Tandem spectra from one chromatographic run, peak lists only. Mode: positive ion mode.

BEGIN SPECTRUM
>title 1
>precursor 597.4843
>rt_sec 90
Ion m/z	rel. int.
59.0623	2557
184.0732	4618
195.0388	3353
196.0430	1096
433.1603	1086
496.3383	9999
496.3629	4039
524.0974	1494
535.2830	4889
535.3731	1207
537.3422	1694
541.1558	2671
579.4716	4081
580.1791	3677
END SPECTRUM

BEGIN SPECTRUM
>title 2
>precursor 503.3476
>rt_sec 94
Ion m/z	rel. int.
89.0610	682
121.0661	709
133.0858	918
165.0907	717
177.1129	495
247.2048	491
248.2095	759
291.2341	715
292.2361	1439
359.2051	1677
360.2115	2616
444.2807	427
485.3494	1250
486.3501	9999
END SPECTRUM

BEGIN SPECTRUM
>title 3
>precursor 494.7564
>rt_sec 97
Ion m/z	rel. int.
110.1046	604
117.0049	234
159.0193	545
183.0413	1948
184.0716	2876
229.0020	6196
379.0994	841
379.1156	1402
435.1749	9999
476.3770	1257
477.2013	1258
477.2180	7123
477.3133	944
END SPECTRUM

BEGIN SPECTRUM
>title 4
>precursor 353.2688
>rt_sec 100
Ion m/z	rel. int.
292.2286	233
293.1789	9999
311.1904	3401
353.2706	454
END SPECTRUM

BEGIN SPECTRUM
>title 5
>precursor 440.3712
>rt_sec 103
Ion m/z	rel. int.
88.1133	5336
149.0236	2082
306.1807	676
310.9978	5556
367.0627	9999
377.3453	1678
387.3265	7050
405.2576	1007
405.3392	5654
423.1256	7226
423.3206	749
423.3439	2223
423.3654	702
440.3706	7778
END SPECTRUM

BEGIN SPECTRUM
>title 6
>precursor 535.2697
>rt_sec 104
Ion m/z	rel. int.
59.0630	2474
119.0842	112
184.0784	119
221.1587	283
255.1594	300
256.9632	606
274.9763	162
414.9498	1138
435.1744	671
476.2235	490
477.2106	149
499.3885	131
517.3541	133
535.2701	9999
END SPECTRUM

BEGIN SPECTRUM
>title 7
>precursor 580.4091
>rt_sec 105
Ion m/z	rel. int.
104.1070	342
184.0732	1799
497.0867	820
504.3441	723
522.3538	9999
531.2674	696
539.1346	860
END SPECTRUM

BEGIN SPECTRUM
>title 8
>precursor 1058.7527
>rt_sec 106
Ion m/z	rel. int.
459.2477	656
496.3331	206
518.3199	9999
522.3572	1269
544.3307	1827
564.4419	233
1058.7595	6440
END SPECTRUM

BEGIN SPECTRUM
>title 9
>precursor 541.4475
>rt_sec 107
Ion m/z	rel. int.
104.1070	7008
281.2465	4962
299.2610	2150
321.2166	1964
339.2941	2115
457.2030	3875
504.3430	9999
505.4230	3220
506.4326	4175
511.7942	4527
523.3568	2191
523.4347	7385
524.4326	3220
541.4420	6006
END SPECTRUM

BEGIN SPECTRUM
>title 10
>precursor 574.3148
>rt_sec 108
Ion m/z	rel. int.
104.1049	350
119.0867	4482
171.0428	449
184.0768	1475
189.0592	354
271.1307	330
289.1483	584
421.1953	1645
421.2109	1468
423.2036	353
423.2247	1531
454.1448	366
557.2944	9999
574.3109	1680
END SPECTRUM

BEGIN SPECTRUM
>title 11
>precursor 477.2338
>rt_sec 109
Ion m/z	rel. int.
82.9895	200
83.0515	215
117.0112	954
147.0206	487
159.0214	347
165.0297	1776
183.0409	3120
229.0018	6386
361.0930	307
361.1068	299
379.1069	1560
417.1637	410
435.1711	9999
END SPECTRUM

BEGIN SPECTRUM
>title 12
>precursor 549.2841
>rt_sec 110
Ion m/z	rel. int.
59.0623	1587
59.0741	209
104.1126	141
133.0605	287
184.0718	369
185.0758	163
228.9983	125
323.2781	99
324.2807	705
325.1243	299
336.1823	152
403.2740	222
504.3390	103
549.2853	9999
END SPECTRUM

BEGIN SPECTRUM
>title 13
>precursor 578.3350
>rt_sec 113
Ion m/z	rel. int.
88.1126	4765
133.0607	507
165.1275	565
184.0746	671
298.2741	948
308.0974	578
393.0981	653
435.1634	687
457.2004	3288
518.2645	2001
518.3287	1000
519.3083	3076
561.2344	1041
578.3347	9999
END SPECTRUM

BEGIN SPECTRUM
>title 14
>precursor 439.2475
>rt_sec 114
Ion m/z	rel. int.
133.0652	295
135.0813	548
159.1162	230
161.1324	324
207.1012	369
263.1282	376
305.1769	286
319.1947	9999
320.1963	268
337.2053	2678
379.2155	1429
439.2491	3142
END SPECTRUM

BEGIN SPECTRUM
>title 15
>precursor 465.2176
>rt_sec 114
Ion m/z	rel. int.
119.0863	1302
167.0619	771
197.0738	1023
220.1264	4841
222.1344	691
223.1498	2391
234.1402	812
235.1484	9999
237.1634	2246
259.0129	1280
281.1136	1056
299.1147	688
313.1346	1466
331.1444	4826
END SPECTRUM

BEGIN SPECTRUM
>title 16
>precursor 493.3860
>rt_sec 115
Ion m/z	rel. int.
183.0410	1465
229.0024	2254
230.0076	1323
231.0115	2269
307.1125	1194
308.1145	1213
363.1721	1232
364.1733	1537
377.0995	1416
378.0955	2768
436.1725	3264
437.1777	9999
476.2039	3877
476.3033	2785
END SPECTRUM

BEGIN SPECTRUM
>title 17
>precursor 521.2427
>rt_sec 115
Ion m/z	rel. int.
184.0648	895
195.0439	1843
213.0516	1262
259.0100	3540
401.2094	4406
405.3689	1772
461.2154	3308
461.2375	945
465.1628	3083
465.1912	9999
467.3873	3806
479.2171	5537
503.4144	7543
504.3467	988
END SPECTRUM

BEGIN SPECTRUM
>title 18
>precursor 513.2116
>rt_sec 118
Ion m/z	rel. int.
184.0712	565
185.0752	250
186.0772	305
457.1494	9999
495.3510	275
513.2130	2773
END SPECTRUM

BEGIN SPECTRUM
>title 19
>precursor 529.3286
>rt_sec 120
Ion m/z	rel. int.
104.1071	1165
184.0729	419
240.1017	283
327.2882	559
445.2036	615
473.1237	224
473.1590	340
488.2117	154
490.7940	347
492.2698	336
492.3437	1981
499.7942	791
510.3610	196
529.3290	9999
END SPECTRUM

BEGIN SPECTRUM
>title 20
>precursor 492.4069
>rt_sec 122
Ion m/z	rel. int.
147.0198	781
165.0319	782
183.0414	1212
229.0019	4245
230.0064	1291
307.1094	1036
363.1715	2644
377.0922	960
419.2432	1701
433.1536	2397
435.1703	2531
436.1722	9999
475.2019	1345
475.2960	2868
END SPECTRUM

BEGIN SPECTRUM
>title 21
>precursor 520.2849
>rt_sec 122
Ion m/z	rel. int.
83.0511	423
133.0664	393
171.1119	648
184.0732	1272
227.0421	980
256.9627	695
257.0543	645
283.1003	312
313.1250	3410
447.1826	1084
447.1995	3366
503.2534	9999
520.2808	1623
END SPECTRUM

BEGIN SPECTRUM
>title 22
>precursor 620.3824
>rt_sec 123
Ion m/z	rel. int.
88.1133	2905
104.1065	902
132.1336	1524
157.1036	554
184.0751	9999
465.1656	5086
465.1873	2861
504.2639	1985
537.2440	1025
560.1896	3140
560.3734	8373
561.3008	1047
561.3209	5238
END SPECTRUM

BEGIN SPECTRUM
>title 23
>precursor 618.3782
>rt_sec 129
Ion m/z	rel. int.
88.1135	3181
119.0854	77
531.2733	221
618.3771	9999
END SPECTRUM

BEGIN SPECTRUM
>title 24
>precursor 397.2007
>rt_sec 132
Ion m/z	rel. int.
119.0857	9062
135.0804	737
149.0270	1548
263.1279	2468
295.1942	2396
296.2105	2619
300.2466	879
313.2052	2019
314.2151	2810
315.1615	900
331.2131	923
356.2272	718
356.2565	718
397.2009	9999
END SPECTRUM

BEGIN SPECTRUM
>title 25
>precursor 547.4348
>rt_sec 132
Ion m/z	rel. int.
59.0627	2770
86.0969	289
86.1039	206
146.9821	3125
147.9852	340
341.3039	1336
342.3094	4798
415.3188	305
433.3255	264
443.3123	326
487.2787	2530
488.2822	9999
529.4522	241
545.5934	244
END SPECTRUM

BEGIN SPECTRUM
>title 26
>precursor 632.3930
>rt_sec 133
Ion m/z	rel. int.
100.1128	122
101.1192	95
102.1292	2788
119.0891	69
512.1894	143
512.3092	430
531.2809	219
532.2670	73
533.2687	146
533.2971	292
572.3101	606
615.5127	236
632.3919	9999
END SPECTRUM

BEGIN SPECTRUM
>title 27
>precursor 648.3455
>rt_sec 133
Ion m/z	rel. int.
118.0855	9999
119.0837	559
468.1448	1108
531.2714	3147
532.1156	787
588.1694	828
588.1810	4138
588.3040	2069
588.3793	828
613.4869	1268
END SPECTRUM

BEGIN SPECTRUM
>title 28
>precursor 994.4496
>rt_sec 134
Ion m/z	rel. int.
377.0922	3171
433.1611	5703
489.2108	9999
506.2244	850
506.2431	2944
524.3664	865
546.3621	3313
737.4692	513
865.2962	556
866.0436	1946
994.4431	2383
END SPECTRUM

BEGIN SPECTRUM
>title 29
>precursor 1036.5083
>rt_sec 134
Ion m/z	rel. int.
119.0866	343
133.0637	237
307.1200	335
397.2058	668
411.1898	258
529.5630	357
531.2745	9999
546.3457	223
547.2656	469
548.2726	272
548.3008	2597
548.3561	252
1036.5101	2279
END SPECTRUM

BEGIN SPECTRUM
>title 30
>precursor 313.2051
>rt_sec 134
Ion m/z	rel. int.
91.0558	826
149.0238	1114
205.0829	375
294.2654	225
295.1952	9999
313.2069	5712
END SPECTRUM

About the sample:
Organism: Homo sapiens
Study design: Plasma lipidomics of patients with metabolic syndrome across several clinic visits, compared with control subjects. Pooled plasma, experiment pools and lipid standards serve as quality controls.
Run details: time: visit 4; clinical group: metabolic syndrome; material: plasma
Project: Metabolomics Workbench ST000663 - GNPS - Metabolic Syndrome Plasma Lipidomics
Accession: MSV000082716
